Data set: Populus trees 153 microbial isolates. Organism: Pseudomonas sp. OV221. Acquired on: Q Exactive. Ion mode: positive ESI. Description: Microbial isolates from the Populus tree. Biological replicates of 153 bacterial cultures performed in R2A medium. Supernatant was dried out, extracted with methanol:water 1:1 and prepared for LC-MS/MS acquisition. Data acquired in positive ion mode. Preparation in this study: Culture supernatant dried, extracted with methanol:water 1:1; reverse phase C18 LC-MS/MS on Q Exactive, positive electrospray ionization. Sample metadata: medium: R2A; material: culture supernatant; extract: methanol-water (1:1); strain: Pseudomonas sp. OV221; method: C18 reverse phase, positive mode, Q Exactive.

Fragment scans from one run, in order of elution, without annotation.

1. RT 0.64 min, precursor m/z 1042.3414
502.241;100 968.343;28 1024.335;12 503.248;10 924.318;9 457.219;9 1042.342;9 969.345;8 928.347;8 484.230;7 1006.323;6 555.153;5 485.213;5 884.323;5 753.219;4 597.161;4 962.290;4 651.136;3 304.117;3 950.333;3 1025.333;3 453.094;3

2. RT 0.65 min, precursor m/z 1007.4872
878.437;100 1007.492;61 989.472;45 879.441;28 990.475;19 505.240;19 634.284;13 616.274;10 145.050;7 487.230;6 804.435;5 617.221;5 598.263;4 860.425;4 971.455;3 635.286;3 506.244;3 163.060;2 618.221;2 637.720;2 325.114;2 451.172;2

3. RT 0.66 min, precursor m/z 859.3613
831.363;100 859.357;40 616.236;33 832.364;28 787.337;28 788.325;21 813.352;21 815.329;15 841.350;14 598.223;14 770.311;13 814.350;11 238.094;10 760.323;10 457.219;9 744.293;8 757.362;8 842.338;7 816.335;7 789.325;6 570.232;5 769.324;5

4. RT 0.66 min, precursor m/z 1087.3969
989.432;100 990.436;30 616.236;15 972.412;7 971.423;6 915.428;3 598.226;2

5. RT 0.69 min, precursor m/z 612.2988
286.140;100 456.209;67 171.076;15 457.212;11 268.129;11 189.087;10 287.144;8 136.062;5 343.161;4 502.242;4 131.082;3 155.081;3 381.177;3 127.087;3 183.076;2

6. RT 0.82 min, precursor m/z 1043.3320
503.224;100 502.241;36 969.328;26 1025.324;15 504.228;11 968.339;10 925.305;10 929.335;10 485.215;8 970.337;8 458.203;7 1043.332;7 1007.306;7 453.095;6 457.218;5 598.147;5 924.326;4 981.320;4 554.106;4 498.127;4 486.215;4 497.123;4

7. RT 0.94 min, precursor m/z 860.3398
832.347;100 860.341;49 617.220;33 833.351;32 788.322;26 814.338;21 789.310;21 842.333;18 816.314;16 599.210;15 357.177;15 771.291;14 745.278;10 761.310;9 543.221;8 758.342;8 458.203;7 790.308;7 815.336;6 618.221;6 817.320;6 688.255;6

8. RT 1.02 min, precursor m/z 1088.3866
990.416;100 991.419;36 617.220;13 972.403;7 618.224;3 599.209;2 973.410;2

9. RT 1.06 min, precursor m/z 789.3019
761.310;100 771.294;56 617.220;47 745.274;39 789.305;34 762.313;25 599.211;19 743.300;18 688.259;17 772.296;13 717.282;12 687.311;11 642.252;10 543.220;9 458.202;9 746.276;9 744.298;7 699.273;7 618.223;6 504.208;5 689.260;4 527.223;4

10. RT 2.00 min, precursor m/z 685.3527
529.262;100 302.171;39 359.192;22 530.265;17 171.076;10 483.256;8 511.251;8 398.167;8 228.098;7 416.214;3 341.182;3 303.175;3 356.193;3 416.177;3 426.199;3 285.120;3 143.081;2 341.146;2 384.188;2 129.102;2

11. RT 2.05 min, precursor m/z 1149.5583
471.220;100 979.447;43 809.378;42 301.151;24 679.344;18 509.235;18 980.450;14 472.223;13 651.348;12 396.188;11 810.379;11 1149.559;8 542.257;8 712.322;7 226.118;6 171.077;6 339.166;6 661.331;5 410.240;5 509.271;4 358.172;4 866.401;4

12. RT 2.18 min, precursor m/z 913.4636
743.357;100 744.359;23 630.310;13 638.314;11 800.378;10 808.420;10 913.466;8 610.318;8 460.240;7 517.261;6 695.335;5 677.325;5 171.076;4 790.407;4 639.318;4 171.113;4 497.271;4 129.102;4 525.267;4 725.345;4 355.198;4 412.219;3

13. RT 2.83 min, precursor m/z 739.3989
399.224;100 569.293;72 171.076;17 570.296;14 400.227;13 302.171;10 268.129;8 410.240;6 456.244;5 381.176;4 438.201;4 551.283;4 438.235;3 325.151;3 155.082;2 286.140;2 143.082;2 523.286;2

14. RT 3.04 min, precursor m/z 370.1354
288.163;100 206.190;37 370.135;19 289.166;11 207.194;3

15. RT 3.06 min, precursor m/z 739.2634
288.163;100 370.135;87 206.190;15 289.166;8 371.139;8

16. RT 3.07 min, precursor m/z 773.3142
370.135;100 288.163;42 371.138;11 206.190;6 289.166;4

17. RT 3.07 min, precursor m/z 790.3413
370.135;100 288.163;35 371.138;11 206.190;4 289.166;3

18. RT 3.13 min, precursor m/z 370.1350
288.163;100 206.190;36 370.135;18 289.166;11 207.194;3

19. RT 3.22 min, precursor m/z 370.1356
288.163;100 206.190;35 370.135;18 289.166;11 207.194;3 140.071;3 112.076;2

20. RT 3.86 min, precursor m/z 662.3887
277.166;100 234.124;44 390.250;34 249.171;34 278.170;9 229.155;9 362.255;6 290.178;6 342.239;6 391.253;5 235.127;4 208.206;3 250.175;2

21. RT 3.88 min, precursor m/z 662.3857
277.166;100 234.124;42 390.250;33 249.171;28 278.170;9 229.155;8 362.255;6 290.178;6 342.239;5 391.253;5 208.206;4 235.127;3 250.175;2

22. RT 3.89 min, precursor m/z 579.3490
290.178;100 208.206;15 291.182;11

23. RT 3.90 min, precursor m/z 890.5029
312.160;100 230.188;32 208.206;18 313.163;9 231.191;2

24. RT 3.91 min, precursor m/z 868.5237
290.178;100 208.206;12 291.182;11

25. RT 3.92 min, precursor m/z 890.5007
312.160;100 230.188;33 208.206;20 313.164;9 290.178;3 231.192;2

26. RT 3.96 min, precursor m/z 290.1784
290.178;100 208.206;74 209.209;6

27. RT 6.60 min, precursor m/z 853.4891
853.489;100 455.248;10 835.479;9 720.452;7 748.447;6 766.460;4 836.482;3 721.455;2 749.452;2 456.251;1 633.311;1 607.368;1 809.464;1 437.239;1 651.321;1 522.277;1 767.463;1 570.275;1 791.490;1 553.249;1 836.636;1 397.853;1

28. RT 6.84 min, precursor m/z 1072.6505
595.370;100 482.286;91 284.222;54 500.296;46 613.381;25 399.249;25 256.227;14 596.374;14 472.302;14 483.289;13 456.271;13 147.076;10 312.155;9 585.385;7 296.197;7 501.300;7 189.087;6 330.165;6 460.276;6 614.385;5 569.352;5 726.462;5

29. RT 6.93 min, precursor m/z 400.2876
400.288;100 318.316;18 319.319;2 123.080;1 220.206;1

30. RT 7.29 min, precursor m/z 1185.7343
595.370;100 482.286;76 500.297;43 284.222;36 613.381;33 399.249;23 596.373;18 472.301;15 256.227;14 483.291;11 726.466;10 456.270;9 242.150;9 312.155;8 585.385;7 189.087;7 614.382;6 501.299;6 569.355;6 708.453;5 595.418;5 795.482;5

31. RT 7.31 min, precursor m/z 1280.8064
482.286;100 595.370;87 284.222;72 242.150;45 500.297;41 399.249;34 355.234;28 256.227;24 613.381;24 596.373;14 483.289;12 456.271;12 312.155;12 472.302;11 189.087;10 424.255;10 245.186;8 486.329;8 726.466;8 555.350;7 311.171;7 225.124;7

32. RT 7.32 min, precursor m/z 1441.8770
595.370;100 482.287;45 500.297;40 613.381;39 795.488;21 726.462;21 284.222;18 399.249;13 596.373;11 242.150;9 355.235;9 813.494;8 472.302;7 569.355;7 256.226;7 555.350;6 595.324;6 456.271;6 908.565;6 329.182;6 296.195;6 585.386;5

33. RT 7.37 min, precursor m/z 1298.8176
595.370;100 482.286;57 613.381;44 500.297;38 284.222;30 795.488;16 596.373;16 726.465;16 399.249;11 329.182;10 256.227;10 456.271;10 442.266;9 483.290;8 472.302;8 242.150;8 569.355;7 585.385;6 397.244;6 312.155;6 614.382;6 512.272;5

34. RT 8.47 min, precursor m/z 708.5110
551.328;100 495.266;66 607.391;64 552.332;24 608.394;20 663.454;17 496.269;12 664.459;7 439.201;6 123.080;3 123.042;3 115.075;2

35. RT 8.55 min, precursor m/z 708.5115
551.328;100 495.266;68 607.391;68 552.332;21 608.395;17 663.454;16 496.269;13 439.203;6 664.458;5

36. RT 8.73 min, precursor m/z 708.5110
551.328;100 495.266;68 607.391;61 552.332;25 608.395;18 663.455;15 496.270;11 439.203;6 664.458;5

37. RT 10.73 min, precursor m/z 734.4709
734.471;100 167.980;12 226.951;12 478.231;10 413.206;10 185.990;6 691.428;5 415.221;3 480.246;3 301.211;3 158.964;3 327.004;3 456.248;2 299.196;2 479.234;2 191.029;2 240.967;2 435.188;2 692.435;1 414.210;1 124.937;1 362.927;1
